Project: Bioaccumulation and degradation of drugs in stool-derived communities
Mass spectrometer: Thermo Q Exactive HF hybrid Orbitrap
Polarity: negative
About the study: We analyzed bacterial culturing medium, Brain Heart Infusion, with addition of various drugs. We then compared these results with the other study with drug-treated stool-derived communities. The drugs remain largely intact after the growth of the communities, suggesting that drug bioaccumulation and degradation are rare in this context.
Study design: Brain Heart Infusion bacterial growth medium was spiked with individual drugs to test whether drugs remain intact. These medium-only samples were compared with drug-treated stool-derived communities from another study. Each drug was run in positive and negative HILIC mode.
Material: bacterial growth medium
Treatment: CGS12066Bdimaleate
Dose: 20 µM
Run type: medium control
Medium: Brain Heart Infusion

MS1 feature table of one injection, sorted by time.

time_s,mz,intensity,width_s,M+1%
20,144.923,1.3e6,2,-
20,173.926,1.1e6,2,-
20,187.941,1.0e6,3,-
20,299.919,1.0e6,1,12
20,232.931,6.0e5,2,15
20,362.876,5.0e5,3,21
20,163.897,4.1e5,1,-
20,173.104,3.9e5,9,-
20,117.928,3.7e5,1,-
20,229.937,2.9e5,3,-
20,207.931,2.8e5,1,-
20,218.929,2.6e5,1,-
20,116.920,2.4e5,2,-
20,221.903,2.4e5,1,-
20,119.907,2.2e5,1,-
20,101.933,1.9e5,3,-
20,145.923,1.7e5,1,-
20,165.894,1.4e5,1,-
20,170.870,1.3e5,3,-
20,118.923,1.3e5,1,-
20,321.872,1.3e5,1,-
21,102.948,5.2e5,9,-
21,231.033,4.0e5,2,-
21,129.936,3.5e5,2,-
21,282.959,3.0e5,3,-
21,188.933,2.7e5,9,-
21,128.959,1.7e5,7,-
21,233.930,1.3e5,3,-
21,203.002,7.5e5,2,7
21,258.916,4.0e5,8,-
21,180.899,3.0e5,3,-
21,135.970,2.7e5,3,-
21,240.911,2.5e5,4,-
21,140.985,1.7e5,3,-
21,180.973,1.5e5,4,-
21,136.909,1.3e5,3,-
22,587.383,4.3e5,2,36
22,188.986,2.1e5,3,-
22,326.904,1.7e5,6,-
22,180.030,3.9e5,2,-
22,233.155,3.9e5,2,20
22,220.147,2.9e5,2,-
23,567.392,4.9e5,2,37
23,365.216,3.8e5,2,-
23,112.963,2.4e5,6,-
23,130.992,1.8e5,5,-
23,239.129,3.6e5,2,-
23,381.211,2.4e5,2,-
24,365.247,5.7e5,2,-
24,547.017,5.1e5,2,-
24,549.015,2.8e5,2,-
24,545.019,2.7e5,2,-
24,498.230,2.2e5,2,-
24,367.244,2.0e5,2,-
24,502.224,1.7e5,2,-
24,265.148,1.4e5,3,-
24,375.276,1.3e6,2,21
24,61.987,1.1e6,5,-
24,104.034,4.6e5,9,-
24,387.115,4.4e5,9,14
24,179.056,4.1e5,11,-
24,196.007,3.1e5,2,-
24,667.534,3.0e5,2,-
24,141.045,3.0e5,2,-
24,131.045,2.6e5,9,-
24,225.061,2.1e5,10,-
24,133.050,1.8e5,10,-
24,144.943,1.8e5,9,-
25,194.118,7.4e5,2,-
25,290.119,6.5e5,1,-
25,186.056,3.3e5,2,-
25,309.171,3.1e5,2,-
25,253.145,2.7e5,1,-
25,323.014,2.1e5,5,-
25,355.020,1.7e5,5,-
25,165.074,1.4e5,16,-
25,172.040,1.5e6,2,-
25,180.066,1.4e6,2,-
25,214.087,8.3e5,1,-
25,184.134,8.2e5,1,-
25,313.177,8.1e5,2,-
25,276.124,8.0e5,2,-
25,241.010,7.4e5,3,-
25,135.044,7.0e5,1,-
25,198.150,6.6e5,1,-
25,166.087,6.1e5,1,-
25,293.176,5.6e5,2,-
25,118.029,5.3e5,1,-
25,260.097,4.8e5,1,-
25,273.017,4.4e5,4,-
25,255.026,4.3e5,3,-
25,341.208,3.9e5,2,-
25,179.035,3.8e5,3,-
25,259.001,3.6e5,4,-
25,291.008,3.2e5,3,-
25,297.049,3.0e5,1,-
25,305.023,3.0e5,4,-
25,287.033,2.7e5,3,-
25,262.109,2.6e5,2,-
25,163.040,2.6e5,2,-
